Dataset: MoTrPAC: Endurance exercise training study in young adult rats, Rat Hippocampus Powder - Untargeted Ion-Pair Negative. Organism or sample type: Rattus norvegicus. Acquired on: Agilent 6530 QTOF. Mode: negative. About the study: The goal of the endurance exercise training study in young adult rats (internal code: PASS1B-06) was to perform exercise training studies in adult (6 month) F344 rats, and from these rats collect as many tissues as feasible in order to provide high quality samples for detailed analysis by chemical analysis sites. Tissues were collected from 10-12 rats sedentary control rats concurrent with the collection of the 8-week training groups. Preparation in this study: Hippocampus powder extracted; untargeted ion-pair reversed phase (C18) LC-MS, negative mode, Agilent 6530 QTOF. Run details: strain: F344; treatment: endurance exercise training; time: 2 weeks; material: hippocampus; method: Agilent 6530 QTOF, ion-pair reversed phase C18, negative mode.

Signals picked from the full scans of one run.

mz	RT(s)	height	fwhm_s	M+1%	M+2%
808.195	862	5.4e3	4	-	-
979.992	863	1.5e4	25	28	13
774.991	863	6.2e3	7	19	-
297.145	866	4.6e4	9	21	5
326.185	866	1.7e4	25	-	-
561.342	866	1.6e4	9	39	13
382.120	866	9.0e3	9	20	11
467.095	866	4.9e3	10	23	-
552.070	867	6.4e3	8	22	-
637.045	868	5.3e3	10	-	-
389.299	870	5.1e3	25	30	-
124.982	872	1.3e4	37	-	-
982.966	873	2.2e4	25	27	-
146.962	875	9.6e3	22	-	-
808.579	875	7.4e3	18	-	-
481.288	875	6.7e3	6	-	-
651.079	876	9.0e3	10	20	14
481.299	876	6.8e3	5	-	-
297.153	876	5.2e3	16	-	-
481.124	877	1.0e4	10	26	-
566.101	877	9.7e3	10	22	-
736.057	877	6.2e3	11	27	-
821.034	877	5.5e3	10	-	-
645.326	877	5.2e3	10	-	-
566.091	878	9.9e3	9	-	-
651.066	878	7.3e3	9	-	-
736.043	878	5.8e3	9	-	-
809.580	878	5.2e3	16	-	-
821.018	878	5.0e3	9	-	-
311.169	879	1.3e5	10	20	6
575.374	879	3.9e4	10	32	10
361.188	879	1.0e4	7	-	-
301.166	879	8.6e3	7	-	-
396.146	880	2.0e4	10	21	6
421.227	880	1.3e4	6	-	-
393.172	880	7.8e3	10	20	-
808.598	880	6.8e3	19	-	-
643.289	883	1.1e4	9	43	-
619.289	884	1.9e5	8	31	7
704.267	884	3.2e4	7	34	8
982.992	884	1.9e4	19	-	-
789.244	884	1.3e4	7	35	13
531.274	884	1.1e4	11	-	-
874.222	884	9.2e3	7	30	-
701.292	885	1.2e4	11	43	10
959.200	885	5.9e3	7	39	17
568.269	886	6.0e4	8	33	9
555.274	886	2.4e4	10	-	-
653.246	886	1.6e4	5	28	-
675.228	886	6.0e3	7	43	-
544.279	887	6.5e3	17	35	-
389.309	887	4.9e3	19	-	-
325.160	889	1.3e5	9	29	7
590.393	890	1.2e4	7	-	-
589.345	891	2.7e4	9	38	13
410.132	891	1.7e4	10	24	10
293.157	891	9.7e3	6	-	-
580.074	891	6.5e3	9	22	-
59.010	891	5.8e3	11	-	-
868.456	891	5.5e3	11	46	-
585.212	892	9.1e3	11	32	-
979.943	894	1.3e4	11	-	-
407.157	894	6.7e3	9	-	-
665.044	894	5.8e3	10	-	-
750.017	894	5.0e3	10	-	-
972.299	895	1.1e4	6	50	-
495.103	895	7.3e3	10	26	-
850.406	895	5.5e3	10	53	24
524.239	896	7.3e4	11	34	6
609.211	896	1.6e4	11	30	9
606.236	896	7.8e3	10	41	-
694.182	896	7.2e3	11	36	12
779.153	896	5.7e3	11	38	-
552.232	896	5.7e3	5	23	-
629.274	897	1.9e4	7	37	12
626.300	897	1.6e4	7	38	9
483.237	897	1.1e4	5	27	-
500.241	898	3.5e4	11	-	-
606.277	898	1.6e4	6	21	-
339.175	898	7.1e3	7	33	-
1052.259	898	6.4e3	4	49	-
572.301	902	5.9e3	6	33	-
339.200	903	5.1e4	10	23	8
509.289	903	4.0e4	6	30	6
594.268	903	8.6e3	6	25	-
597.305	904	1.6e4	6	32	12
483.273	904	1.0e4	6	34	-
603.405	904	9.1e3	10	38	-
424.178	904	6.8e3	11	25	-
698.287	905	1.8e5	7	40	9
695.313	905	1.7e5	7	39	10
61.989	905	1.2e5	20	-	-
554.304	908	5.2e4	4	32	6
727.277	910	8.5e3	8	-	-
544.327	914	1.3e4	6	34	-
524.319	914	1.1e4	6	35	-
255.233	914	7.8e3	7	-	-
753.292	914	7.3e3	5	34	-
838.270	914	7.1e3	5	38	-
546.302	914	6.0e3	6	29	-
923.247	914	5.0e3	5	-	-
583.337	915	6.9e4	6	29	-
581.366	915	1.9e4	7	-	-
668.315	915	1.1e4	5	31	11
687.384	915	5.4e3	8	43	-
662.365	915	5.0e3	7	47	-
528.310	916	9.9e3	7	31	18
1004.336	916	5.7e3	8	47	20
452.279	917	2.7e4	7	24	4
59.015	917	9.7e3	20	-	-
437.291	918	2.4e4	6	32	7
947.610	918	6.2e3	7	55	-
480.310	918	6.0e3	8	-	-
557.321	919	2.7e5	8	27	6
554.347	919	2.5e5	7	28	6
1052.653	919	3.9e4	7	58	18
642.298	919	2.7e4	10	29	-
636.349	919	2.4e4	8	29	8
639.324	919	2.2e4	8	33	7
1137.630	919	1.6e4	7	55	22
1049.678	919	1.1e4	6	60	24
722.535	919	6.0e3	6	42	-
727.276	920	1.3e4	10	26	12
897.230	920	1.2e4	11	33	11
146.966	921	3.3e4	31	-	-
812.253	921	1.6e4	11	34	-
982.208	921	8.3e3	11	33	17
1067.185	921	6.4e3	11	29	15
281.248	921	5.5e3	10	19	-
1030.352	921	5.5e3	9	48	23
550.334	922	7.0e3	8	34	-
478.294	923	3.0e4	7	23	-
1078.668	924	9.2e3	7	67	-
563.272	924	5.7e3	7	32	-
1163.646	924	5.1e3	7	55	24
583.337	925	1.0e5	9	30	7
580.362	925	7.7e4	8	31	7
665.341	925	8.6e3	8	24	-
662.365	925	7.5e3	8	34	22
668.315	926	1.5e4	10	35	-
838.269	926	1.2e4	9	30	12
753.292	926	8.9e3	8	41	10
923.247	926	7.4e3	10	39	15
1008.224	927	5.9e3	10	44	11
1093.201	927	5.1e3	10	35	13
327.233	928	5.3e4	6	27	-
409.236	928	1.1e4	5	18	-
848.582	928	7.7e3	6	55	-
412.211	929	1.3e4	7	31	-
599.321	930	3.7e4	6	32	7
684.299	930	6.2e3	6	33	-
640.346	931	8.7e3	8	42	-
436.283	932	1.7e4	7	-	-
824.581	933	9.4e3	9	48	19
798.565	933	7.9e3	6	47	15
303.233	934	5.5e5	6	23	3
629.455	934	1.2e5	6	44	12
388.211	934	9.6e4	7	21	3
607.473	934	6.5e4	5	44	11
473.282	934	6.0e4	6	29	5
385.236	934	4.8e4	8	24	4
714.432	934	1.7e4	5	45	13
470.214	934	1.5e4	8	19	5
711.458	934	1.3e4	6	42	14
955.676	934	1.3e4	5	61	23
473.188	934	9.9e3	8	25	-
712.459	934	5.3e3	9	34	-
737.487	934	5.3e3	7	60	20
524.300	935	1.5e4	8	-	-
467.239	935	1.3e4	8	22	-
525.301	938	6.1e3	8	21	-
788.520	938	5.2e3	6	53	-
462.299	939	1.0e5	7	28	5
547.277	939	2.6e4	7	28	-
632.255	939	1.6e4	9	29	9
802.209	939	1.1e4	8	28	10
887.187	939	8.4e3	8	27	10
1057.143	939	5.6e3	9	32	-
1142.118	939	4.9e3	8	26	-
717.232	940	1.3e4	8	28	8
544.301	940	8.0e3	9	36	-
279.233	940	5.7e3	7	24	-
972.165	941	6.1e3	10	-	-
389.304	943	4.9e3	22	-	-
480.310	945	5.0e3	7	-	-
582.378	948	9.4e3	8	-	-
59.015	950	5.7e3	24	-	-
565.288	957	1.3e4	7	31	9
735.243	957	7.1e3	7	29	-
820.219	957	6.7e3	6	27	-
905.198	957	5.0e3	6	26	15
480.310	958	5.2e4	7	26	5
650.266	958	8.3e3	7	36	-
664.381	960	8.6e3	8	38	12
585.353	961	1.3e5	10	29	7
582.378	961	8.1e4	9	32	8
670.330	961	2.3e4	10	34	-
755.308	961	1.4e4	11	31	13
667.355	961	8.1e3	10	37	14
1108.716	961	7.2e3	7	47	-
778.597	962	2.1e4	6	44	12
925.262	962	1.4e4	12	35	11
1010.240	962	1.1e4	12	33	12
1095.218	962	8.2e3	11	32	13
1180.194	962	6.6e3	12	37	-
255.233	963	1.6e5	6	18	2
511.473	963	2.8e4	5	40	8
340.211	963	2.3e4	8	21	-
533.456	963	2.2e4	6	35	6
337.236	963	2.1e4	8	21	7
840.285	963	1.8e4	12	34	-
422.214	963	9.0e3	8	21	-
419.240	964	6.5e3	8	29	-
611.368	966	6.6e3	9	-	-
559.471	969	6.0e3	6	39	-
281.249	971	1.2e5	7	20	3
366.226	971	2.2e4	8	22	-
331.265	971	1.8e4	6	24	5
585.486	971	1.5e4	6	37	12
563.504	971	1.2e4	6	44	12
363.252	972	1.8e4	8	23	-
448.229	972	6.5e3	9	29	-
445.255	972	6.2e3	7	29	-
464.315	977	2.1e4	8	27	7
549.293	977	6.8e3	8	25	-
656.832	980	6.4e3	88	-	-
996.742	985	8.8e3	56	-	-
911.764	985	8.6e3	61	-	-
470.261	986	8.5e3	9	36	-
826.786	986	7.8e3	87	-	-
1081.719	987	8.9e3	58	-	-
1166.696	987	7.5e3	56	15	-
571.854	987	5.7e3	67	-	-
1073.010	992	5.4e3	9	138	-
978.594	993	2.4e4	7	67	22
915.598	993	1.6e4	7	64	22
1062.019	993	1.3e4	10	109	-
982.992	994	2.3e5	4	21	4
980.017	994	1.3e5	4	20	4
955.970	994	5.6e3	5	-	-
741.809	998	7.6e3	62	-	-
1018.012	1017	5.3e3	8	95	-
283.265	1021	3.1e5	8	18	2
365.268	1021	5.1e4	11	21	5
589.518	1021	5.0e4	8	41	9
567.536	1021	4.9e4	6	44	8
368.242	1021	4.7e4	10	26	4
951.896	1021	2.1e4	12	83	38
450.245	1021	1.7e4	11	22	-
447.271	1021	1.2e4	12	34	-
532.248	1021	5.6e3	11	38	-
895.772	1021	5.2e3	5	41	15
671.521	1022	1.1e4	8	42	8
674.496	1022	7.8e3	6	38	11
453.220	1022	7.7e3	8	19	-
916.472	1026	2.2e4	10	107	-
309.280	1028	9.4e3	7	19	-
1063.027	1031	4.1e4	10	109	-
1074.018	1031	1.8e4	11	121	-
1084.033	1031	1.5e4	9	105	-
1116.510	1031	1.0e4	10	92	-
1095.023	1031	6.2e3	12	110	-
843.553	1037	5.7e3	43	-	-
883.620	1040	9.5e3	33	69	-
59.015	1041	7.5e3	25	-	-
793.538	1044	9.1e3	54	58	-
875.549	1044	6.1e3	60	-	-
733.622	1044	6.1e3	40	-	-
124.984	1045	1.7e4	151	-	-
805.630	1045	1.0e4	27	-	-
727.645	1047	3.0e4	28	-	-
727.592	1048	2.2e4	23	66	30
791.583	1048	2.1e4	28	61	-
882.618	1048	1.4e4	34	-	-
811.600	1048	1.1e4	26	-	-
729.645	1048	8.0e3	27	-	-
818.591	1048	4.9e3	43	-	-
732.623	1049	1.8e4	38	-	-
822.612	1049	1.1e4	26	-	-
870.569	1049	6.2e3	20	-	-
